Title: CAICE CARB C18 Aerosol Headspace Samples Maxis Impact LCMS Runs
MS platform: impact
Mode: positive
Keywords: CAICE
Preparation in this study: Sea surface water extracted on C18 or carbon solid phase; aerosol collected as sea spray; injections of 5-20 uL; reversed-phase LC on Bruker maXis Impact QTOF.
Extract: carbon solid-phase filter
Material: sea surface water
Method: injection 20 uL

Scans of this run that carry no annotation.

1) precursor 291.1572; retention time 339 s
strong (>30%): 113.0639 119.0608 171.1404 200.1041 235.1058 247.1046 248.1049
medium (5-30%): 211.1237 239.8740 259.0893

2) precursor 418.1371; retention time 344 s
strong (>30%): 373.1228 374.1231 401.1157 402.1105
medium (5-30%): 104.9962 130.9602 148.1211 184.8967 299.1793 418.1402

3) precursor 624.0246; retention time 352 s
strong (>30%): 622.0301
medium (5-30%): 540.0062 558.0214
weak (<5%): 393.9697 415.9726 455.9903 475.9887 477.9896

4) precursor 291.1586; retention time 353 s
strong (>30%): 291.1617
medium (5-30%): 186.1183 221.0912 221.1179 222.1066 233.1857 235.1012 247.1035 248.1058 274.0547

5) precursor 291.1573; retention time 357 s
strong (>30%): 112.0826 167.0980 173.1069 198.7894 236.0942 247.0951 248.1070 263.1336 274.1350 275.1416

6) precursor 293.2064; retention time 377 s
strong (>30%): 248.1071 291.1630
medium (5-30%): 116.9902 160.1193 168.9309 193.1087 249.1171 274.1331 290.1412 293.2080

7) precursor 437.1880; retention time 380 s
strong (>30%): 437.1937
medium (5-30%): 108.0928 136.0832 153.9989 223.1005 303.1195 357.2490 411.9383
weak (<5%): 301.1916 373.0938

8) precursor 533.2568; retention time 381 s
strong (>30%): 119.0615
medium (5-30%): 119.0854 120.0630 120.0927 122.0993 135.0724 135.1025 282.2862 344.9870 351.8051

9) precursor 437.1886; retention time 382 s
strong (>30%): 437.1935
medium (5-30%): 57.0032 128.9495 135.0823 173.1518 286.9691 303.1243 313.2053 358.9496 386.1691

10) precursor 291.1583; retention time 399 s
strong (>30%): 248.1054 291.1623
medium (5-30%): 128.9586 168.9257 183.1004 186.1075 249.1093 263.1346 274.1407 275.1421

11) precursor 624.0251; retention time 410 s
strong (>30%): 622.0294
medium (5-30%): 393.9718 477.9906 540.0051 558.0151
weak (<5%): 331.9574 415.9727 455.9893 475.9952

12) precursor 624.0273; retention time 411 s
strong (>30%): 622.0292
medium (5-30%): 477.9884 540.0036
weak (<5%): 393.9681 475.9902 558.0132

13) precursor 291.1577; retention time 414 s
strong (>30%): 247.1008 248.1073
medium (5-30%): 98.9762 107.0500 128.9541 149.0691 149.1128 215.1182 227.9411 261.1131

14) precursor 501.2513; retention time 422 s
strong (>30%): 501.2570
medium (5-30%): 104.9891 172.9947 186.9954 223.0672 254.9861 262.9378 269.0066 377.8831 491.0339

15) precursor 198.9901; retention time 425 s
strong (>30%): 98.9738
medium (5-30%): 100.9536 116.9830 126.9665 134.9593 142.9518 160.9836 172.9594 177.9854 182.0821

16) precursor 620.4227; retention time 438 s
strong (>30%): 540.0061
medium (5-30%): 289.9438 393.9691 413.9813 415.9710 455.9892 475.9958 477.9872 541.0057 558.0126

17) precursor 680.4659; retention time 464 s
strong (>30%): 495.2654 496.2667 551.3266 552.3333 607.3878 608.3934 663.4595
medium (5-30%): 186.9977 269.0054 664.4576

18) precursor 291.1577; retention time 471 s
strong (>30%): 291.1597
medium (5-30%): 98.9860 153.0551 191.9304 236.1005 247.0985 248.1117 273.0810 273.2716 289.1696

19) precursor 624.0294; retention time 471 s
strong (>30%): 622.0287
medium (5-30%): 540.0050
weak (<5%): 475.9894 477.9922 558.0060 624.0362

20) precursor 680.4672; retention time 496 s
strong (>30%): 495.2648 551.3290 607.3857 608.3974 663.4544
medium (5-30%): 268.9972 439.2101 496.2666 552.3327 664.4619

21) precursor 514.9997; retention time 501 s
strong (>30%): 104.9929 186.9978
medium (5-30%): 128.9518 184.8901 188.0020 266.8949 268.9135 269.0002 309.0274 433.0184

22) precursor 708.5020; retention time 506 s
strong (>30%): 495.2671 551.3268 552.3260 607.3882 663.4506 665.4777
medium (5-30%): 440.2120 608.4013 609.4025 664.4545

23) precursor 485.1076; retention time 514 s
strong (>30%): 485.1136
medium (5-30%): 104.9902 129.9881 186.9995 223.0727 225.0630 226.0661 283.0529 284.0533 301.0611

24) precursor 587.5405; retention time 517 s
strong (>30%): 587.5438
medium (5-30%): 177.0143 262.9850 344.9888 345.9887 357.1461 380.0667 436.9628 512.9485 585.5009

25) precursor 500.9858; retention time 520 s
strong (>30%): 172.9816 186.9952
medium (5-30%): 104.9929 165.0941 189.0679 227.0952 292.9967 332.8809 357.1513 411.3209

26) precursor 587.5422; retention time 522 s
strong (>30%): 186.9940 587.5464
medium (5-30%): 188.9832 263.9740 357.1424 369.9699 371.1681 492.3569 517.6970 531.1989

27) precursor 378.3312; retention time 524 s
strong (>30%): 129.9880 137.1394 155.0866 186.9983 212.0024 224.1770 311.1248 333.1167 347.1101 354.0913

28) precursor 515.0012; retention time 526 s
strong (>30%): 104.9898 186.9971 268.9987
medium (5-30%): 94.0650 133.0922 171.1558 184.8911 270.0001 271.0118 276.1724

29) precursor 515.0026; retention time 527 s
strong (>30%): 104.9931 186.9965 269.0001
medium (5-30%): 50.0280 184.9804 224.8951 226.2361 353.9829 490.3206 501.0341

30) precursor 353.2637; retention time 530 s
strong (>30%): 104.9910 186.9954
medium (5-30%): 90.9967 105.9971 111.0849 120.9812 125.1215 164.9229 226.1552 271.0115

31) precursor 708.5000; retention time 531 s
strong (>30%): 439.2068 495.2665 496.2745 551.3278 607.3923 663.4520
medium (5-30%): 186.9945 553.3427 608.3881 664.4559

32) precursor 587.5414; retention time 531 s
strong (>30%): 587.5489
medium (5-30%): 104.9930 106.9966 172.9766 177.1096 186.9999 187.0230 221.1418 344.9880 585.5354

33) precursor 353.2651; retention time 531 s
strong (>30%): 104.9920 186.9944
medium (5-30%): 100.0771 109.1008 128.1088 135.1141 156.1336 224.8953 247.9077 351.1344

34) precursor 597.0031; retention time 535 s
strong (>30%): 104.9918 186.9950 266.8980 269.0016
medium (5-30%): 184.9782 188.9670 270.0019 310.3155 373.9050 534.3986

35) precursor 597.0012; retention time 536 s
strong (>30%): 104.9909 184.8866 186.9975 269.0007
medium (5-30%): 172.9871 191.1079 224.8774 266.8926 266.9842 348.8892

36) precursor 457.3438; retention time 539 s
strong (>30%): 104.9921 128.9461 184.9890 187.0025 229.1407 243.8448 269.0056 294.0121 376.3196 394.0245

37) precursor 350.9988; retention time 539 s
strong (>30%): 104.9931 186.9969
medium (5-30%): 85.1066 149.0716 184.8891 188.9971 246.9538 269.0015 286.8855 296.2019

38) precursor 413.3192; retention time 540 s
strong (>30%): 413.3243
medium (5-30%): 104.9893 184.8906 194.1881 195.1203 251.8937 261.0681 262.9871 285.3080 394.0760

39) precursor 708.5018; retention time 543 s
strong (>30%): 495.2675 496.2712 551.3273 552.3372 607.3894 608.3924 663.4495 664.4550
medium (5-30%): 439.2030 553.3361

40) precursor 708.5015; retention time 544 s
strong (>30%): 439.2009 495.2672 551.3298 552.3333 607.3885 608.3938 663.4522 664.4554
medium (5-30%): 228.9842 496.2720

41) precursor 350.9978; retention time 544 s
strong (>30%): 104.9930 184.8904 186.9953 269.0031
medium (5-30%): 77.0790 104.9536 152.1097 184.9821 236.9849 254.0633

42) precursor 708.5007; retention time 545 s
strong (>30%): 495.2686 496.2693 551.3276 552.3331 607.3942 608.3975 663.4501 664.4520
medium (5-30%): 439.2007 609.3986

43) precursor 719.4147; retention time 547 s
strong (>30%): 719.4223
medium (5-30%): 159.0762 187.0012 228.9852 390.8875
weak (<5%): 230.0008 254.9827 266.8997 308.1475 463.4055

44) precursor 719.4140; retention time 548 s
strong (>30%): 719.4247
medium (5-30%): 104.9944 124.0896 177.1124 228.9865 261.1646 308.8913 392.9868 393.8867 441.2314

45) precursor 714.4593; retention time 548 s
strong (>30%): 159.0803 307.1317 473.1921
medium (5-30%): 176.1163 186.9947 219.1748 325.1455 363.1967 441.2176 474.1984

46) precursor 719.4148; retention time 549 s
strong (>30%): 228.9852 229.9937
medium (5-30%): 118.9993 186.9969 264.9673 346.7998 348.9008 371.1605 372.1963 392.9863

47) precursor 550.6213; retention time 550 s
strong (>30%): 550.6280
medium (5-30%): 298.3432
weak (<5%): 154.9433 163.9492 166.0925 212.0005 287.8430 351.6565 363.0119 542.6822

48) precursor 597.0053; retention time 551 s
strong (>30%): 104.9913 186.9964 268.9988
medium (5-30%): 184.8864 188.9661 266.8955 270.0052 292.9696 301.0196 307.8883

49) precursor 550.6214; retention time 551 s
strong (>30%): 104.9945 184.8965 186.8901 284.9290 298.3521 299.1700 310.3089 322.9187 486.4852 548.6130

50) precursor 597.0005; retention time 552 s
strong (>30%): 186.9961 266.8916 269.0025
medium (5-30%): 104.9913 155.0996 184.8929 270.0050 282.2860 348.8970 348.9771

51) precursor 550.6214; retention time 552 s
strong (>30%): 550.6284
medium (5-30%): 298.3485 548.6147
weak (<5%): 104.9922 119.0621 128.9505 177.1151 225.0744 523.1550 548.5159

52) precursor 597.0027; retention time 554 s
strong (>30%): 186.9948 266.8963 268.9996
medium (5-30%): 104.9919 177.1175 184.8937 310.3151 311.3044 348.8993 406.9411

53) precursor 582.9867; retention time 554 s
strong (>30%): 104.9913 138.9901 172.9810 186.9921 235.0296 254.9863 266.8929 268.9980 283.2692 299.3118

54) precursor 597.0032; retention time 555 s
strong (>30%): 104.9910 186.9976 266.8954 269.0021
medium (5-30%): 98.9367 162.1387 230.9926 235.2126 348.8975 595.2688

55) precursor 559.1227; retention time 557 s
strong (>30%): 209.0375 224.0677 225.0626 226.0472 285.0086 299.0607 355.0758 356.0737 357.0738 358.0756

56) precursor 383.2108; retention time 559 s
strong (>30%): 301.2146
medium (5-30%): 104.9883 131.0130 133.0993 181.9966 184.8835 194.1219 263.1353 300.9991 369.1222

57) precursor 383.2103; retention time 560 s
strong (>30%): 301.2117
medium (5-30%): 104.9965 202.8990 213.0152 256.2617 299.1321 302.2188 315.1899 321.3198 381.2274

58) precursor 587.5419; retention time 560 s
strong (>30%): 587.5491
medium (5-30%): 175.0386 259.0994 262.9837 272.2511 339.0486 356.9642 419.1504 585.3618 585.5330

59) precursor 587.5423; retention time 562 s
strong (>30%): 587.5486
medium (5-30%): 172.9820 186.9984 256.9816 341.0654 341.9143 351.0976 378.0387 519.1697 585.5009

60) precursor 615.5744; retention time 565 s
strong (>30%): 615.5776
medium (5-30%): 104.9934 186.9934 205.0291 227.2067 228.9872 287.0159 300.0615 357.0676 613.5617

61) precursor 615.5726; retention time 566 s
strong (>30%): 186.9948 615.5798
medium (5-30%): 184.8857 228.9888 256.2589 269.0002 348.9069 372.2160 417.0407 557.8990

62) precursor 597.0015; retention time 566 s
strong (>30%): 104.9922 184.8892 186.9980 266.8943 269.0000
medium (5-30%): 244.2028 280.2828 289.7528 565.5858 595.3977

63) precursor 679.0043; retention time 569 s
strong (>30%): 269.0026 439.2051 495.2646 551.3300 552.3307 607.3947 608.3961 663.4542 664.4527
medium (5-30%): 496.2692

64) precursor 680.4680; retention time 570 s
strong (>30%): 186.9985 269.0009 495.2657 496.2703 551.3353 552.3376 607.3966 608.3917 663.4524 664.4540

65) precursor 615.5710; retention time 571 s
strong (>30%): 146.9840 209.0147 268.9924 291.2134 299.0636 311.3105 357.0698 371.1746 531.2535 531.3564

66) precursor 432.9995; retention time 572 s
strong (>30%): 104.9922 186.9979
medium (5-30%): 149.1326 182.9100 184.8916 185.8911 268.9981 282.9456 431.3560 432.9992

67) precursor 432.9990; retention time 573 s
strong (>30%): 104.9921 186.9966 269.0010
medium (5-30%): 104.8925 105.9931 184.8902 185.8948 188.0025 431.2664 431.3465

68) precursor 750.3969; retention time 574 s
strong (>30%): 709.3826 710.3773 711.3774
medium (5-30%): 184.7836 269.0040 310.0039 485.9849 693.3554 712.3804 713.3748

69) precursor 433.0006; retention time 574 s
strong (>30%): 104.9933 186.9974 269.0032
medium (5-30%): 184.8939 188.0000 189.9718 211.1791 266.8947 289.9014 346.1707

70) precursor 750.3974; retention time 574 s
strong (>30%): 709.3823 710.3809 711.3788
medium (5-30%): 115.1181 233.1742 268.9978 453.1642 704.5247 712.3834 713.4128

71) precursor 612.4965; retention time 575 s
strong (>30%): 133.0857 149.0459 281.2959 282.2830 283.2698 299.0633 310.3121 311.3169 327.3395 355.0688

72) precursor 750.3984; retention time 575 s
strong (>30%): 709.3813 710.3829 711.3909
medium (5-30%): 129.9864 266.9361 269.0020 272.1825 589.5894 712.0933 712.3848

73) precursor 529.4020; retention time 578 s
strong (>30%): 529.4085
medium (5-30%): 105.0002 172.1255 201.1131 219.0036 251.0082 270.9962 284.8164 293.2871 346.7900

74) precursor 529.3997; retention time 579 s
strong (>30%): 529.4061
medium (5-30%): 104.9925 185.8900 187.0017 227.2138 245.1669 269.0037 385.9049 449.2153 521.7695

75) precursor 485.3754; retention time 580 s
strong (>30%): 485.3818
medium (5-30%): 91.0180 104.9936 106.9640 142.9570 161.0194 170.1459 184.8956 346.7967 357.2616

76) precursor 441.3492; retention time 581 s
strong (>30%): 441.3556
medium (5-30%): 104.9915 145.0019 184.8910 185.8940 223.0925 234.1260 299.0261 357.1603 436.7732

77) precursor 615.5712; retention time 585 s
strong (>30%): 615.5796
medium (5-30%): 154.1251 185.0136 186.9977 204.0080 226.8765 283.2799 371.1624 385.1708 466.9787

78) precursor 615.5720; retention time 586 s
strong (>30%): 615.5806
medium (5-30%): 204.9381 311.3118 371.1647 534.0596 540.9657
weak (<5%): 129.9999 227.2039 268.9984 299.0636

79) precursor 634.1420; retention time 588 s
strong (>30%): 223.0653 301.0644 309.3284 310.3138 327.3370 343.0272 355.0679 357.0702 385.1826 634.1492

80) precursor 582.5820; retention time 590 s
strong (>30%): 282.2813 299.3077
medium (5-30%): 186.9964 266.8906 281.2983 283.2849 284.2841 300.3119 537.5393 538.5464

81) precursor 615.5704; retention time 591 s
strong (>30%): 133.0859 146.0958 147.0708 177.1223 228.9878 255.2316 283.2869 349.3675 385.1718 532.3791

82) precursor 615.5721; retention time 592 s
strong (>30%): 615.5800
medium (5-30%): 111.1126 182.9046 242.1035 315.0913 341.2421 346.7860 464.1945 603.8652 613.4445

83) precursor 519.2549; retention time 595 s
strong (>30%): 519.2621
medium (5-30%): 307.1122 363.1779 420.2468 517.3748
weak (<5%): 184.8874 187.0005 195.1150 251.0498 419.2385

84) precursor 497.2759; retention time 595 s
strong (>30%): 441.2206 497.2792
medium (5-30%): 184.9109 186.8955 233.1560 250.0700 270.3221 310.3054 442.2192 494.5740

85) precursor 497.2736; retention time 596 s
strong (>30%): 414.2028 441.2168 442.2134 494.5769 495.5827
medium (5-30%): 133.0903 179.1457 186.9901 270.3190 286.8154

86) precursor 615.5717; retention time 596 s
strong (>30%): 497.2781 615.5779
medium (5-30%): 104.9966 184.8840 221.1423 283.2729 344.8773 371.1651 449.2786 613.4249

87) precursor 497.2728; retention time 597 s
strong (>30%): 441.2168 442.2121
medium (5-30%): 184.8983 225.8809 307.2097 324.8119 328.9427 385.1557 494.5673 495.5628

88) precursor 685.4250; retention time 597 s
strong (>30%): 519.2608 520.2653
medium (5-30%): 521.2709 683.2670
weak (<5%): 496.2621 497.2739 609.4099 665.4471

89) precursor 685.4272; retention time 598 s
strong (>30%): 519.2614 685.4363
medium (5-30%): 497.2794 520.2646 521.2702
weak (<5%): 522.2650 601.2634

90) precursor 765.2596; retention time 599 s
strong (>30%): 519.2612 520.2651 683.2602
medium (5-30%): 227.8846 308.9023 591.8359 601.2654 684.2602 685.4303 686.4317

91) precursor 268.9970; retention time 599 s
strong (>30%): 104.9919
medium (5-30%): 129.9908 142.9354 145.9667 162.9071 175.1570 181.1044 224.1656 267.0886 267.2121

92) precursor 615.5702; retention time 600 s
strong (>30%): 615.5748
medium (5-30%): 104.9924 124.0830 203.9116 227.2034 266.8969 356.0632 497.2841 530.4213 557.4993

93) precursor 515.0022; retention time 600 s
strong (>30%): 104.9895 184.8884 186.9978 266.8945 269.0009
medium (5-30%): 81.0665 171.1354 185.8992 271.9396 417.2555

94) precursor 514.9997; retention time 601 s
strong (>30%): 104.9903 184.8898 186.9967 269.0001
medium (5-30%): 184.9894 199.2196 348.8844 361.1949 417.2619 478.2097

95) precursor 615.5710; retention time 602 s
strong (>30%): 615.5771
medium (5-30%): 177.1260 186.9997 231.1172 255.2475 436.9766 497.2881 506.2436 612.5504 613.5571

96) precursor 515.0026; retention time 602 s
strong (>30%): 104.9933 184.8955 186.9961 269.0023
medium (5-30%): 137.1329 284.8118 290.8912 299.2288 329.2243 513.4080

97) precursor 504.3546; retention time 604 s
strong (>30%): 235.0546 291.1173 347.1786 403.2437
medium (5-30%): 228.0648 292.1216 348.1829 404.2429 459.3022 504.3571

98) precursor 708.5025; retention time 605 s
strong (>30%): 495.2664 551.3290 607.3917 608.3947 663.4572 664.4546
medium (5-30%): 439.2025 496.2695 552.3315 665.4564

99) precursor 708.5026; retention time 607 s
strong (>30%): 495.2673 496.2692 551.3297 552.3350 607.3914 608.3979 663.4557 664.4555
medium (5-30%): 439.2086 609.3984

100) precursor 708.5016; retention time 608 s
strong (>30%): 439.2085 495.2694 496.2728 551.3293 552.3354 607.3932 608.3980 663.4559 664.4587
medium (5-30%): 609.3968
